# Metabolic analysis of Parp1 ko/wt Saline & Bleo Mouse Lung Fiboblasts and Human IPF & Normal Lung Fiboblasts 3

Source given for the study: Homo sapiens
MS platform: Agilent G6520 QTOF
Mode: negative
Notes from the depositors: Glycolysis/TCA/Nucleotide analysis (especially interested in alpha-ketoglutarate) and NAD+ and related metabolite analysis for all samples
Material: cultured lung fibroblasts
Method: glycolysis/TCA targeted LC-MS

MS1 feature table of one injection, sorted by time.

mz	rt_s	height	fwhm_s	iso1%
757.980	1772	6.0e2	43	-
425.088	1772	6.0e2	20	-
249.160	1772	5.4e2	18	-
341.021	1772	5.0e2	10	-
437.108	1774	5.2e2	12	-
299.002	1775	9.2e2	28	-
250.983	1775	8.4e2	22	-
963.001	1775	5.8e2	17	-
351.221	1775	5.2e2	29	-
725.521	1776	5.6e2	24	-
994.039	1776	4.8e2	6	-
129.090	1777	8.6e2	39	-
303.231	1777	6.9e2	32	-
150.936	1777	6.3e2	44	-
960.979	1777	6.0e2	7	-
339.028	1777	5.3e2	13	-
380.986	1777	5.0e2	28	-
312.170	1778	7.8e2	56	-
118.969	1778	5.3e2	6	-
176.987	1779	7.5e2	8	-
117.003	1779	5.6e2	6	-
280.976	1779	5.5e2	19	-
151.050	1780	9.0e2	26	-
142.019	1780	6.0e2	12	-
269.246	1780	5.9e2	13	-
1177.238	1780	5.6e2	23	-
487.293	1780	5.5e2	14	-
270.939	1780	5.2e2	13	-
313.166	1780	5.0e2	9	-
176.893	1781	5.5e2	8	-
196.907	1781	5.4e2	11	-
258.922	1782	9.5e2	9	-
121.034	1782	8.1e2	21	-
330.917	1782	5.9e2	18	-
242.174	1782	5.7e2	14	-
325.186	1782	5.5e2	8	-
884.009	1783	8.6e2	5	-
935.965	1783	7.5e2	9	-
250.978	1783	6.5e2	10	-
757.973	1783	6.1e2	12	-
423.090	1784	7.4e2	38	-
1006.974	1784	5.4e2	26	-
132.999	1784	5.4e2	11	-
174.058	1784	5.3e2	28	-
608.101	1785	6.0e2	51	-
258.917	1786	9.7e2	10	-
325.019	1786	9.0e2	6	-
286.102	1786	6.2e2	21	-
341.000	1786	5.8e2	8	-
388.131	1786	5.0e2	56	-
173.955	1787	9.6e2	29	-
234.923	1787	5.3e2	25	-
177.038	1788	1.0e3	21	-
981.748	1788	6.5e2	9	-
603.952	1789	8.4e2	19	-
152.930	1789	7.1e2	21	-
262.062	1789	6.6e2	19	-
330.911	1789	5.6e2	8	-
288.908	1790	6.7e2	11	-
347.004	1791	6.5e2	6	-
280.976	1791	5.1e2	5	-
211.064	1792	8.8e2	44	-
176.990	1792	7.9e2	21	-
276.050	1792	6.0e2	10	-
883.999	1792	5.5e2	9	-
997.263	1792	5.5e2	10	-
968.993	1792	5.5e2	16	-
608.605	1792	5.3e2	19	-
142.020	1792	5.3e2	8	-
1006.966	1792	5.1e2	19	-
305.247	1793	6.3e2	12	-
196.902	1793	4.8e2	44	-
137.891	1794	6.4e2	28	-
174.954	1795	8.7e2	65	-
209.933	1795	6.7e2	54	-
347.087	1795	5.5e2	30	-
195.031	1796	9.1e2	30	-
469.941	1796	5.3e2	12	-
187.098	1796	4.8e2	20	-
297.151	1797	8.8e2	63	-
176.895	1798	8.2e2	86	-
199.167	1798	7.3e2	11	-
312.173	1798	7.0e2	8	-
152.935	1798	6.3e2	17	-
136.930	1799	1.1e3	12	-
129.091	1799	1.1e3	19	-
269.242	1799	6.9e2	16	-
725.519	1800	6.9e2	18	-
325.179	1800	6.2e2	16	-
313.174	1800	4.9e2	17	-
272.878	1800	4.8e2	9	-
312.906	1801	5.9e2	71	-
325.019	1802	1.0e3	20	-
250.038	1802	7.6e2	21	-
316.060	1803	7.3e2	16	-
309.174	1803	5.7e2	42	-
347.009	1803	5.7e2	9	-
387.017	1805	5.8e2	25	-
994.030	1805	5.7e2	7	-
183.005	1806	6.6e2	35	-
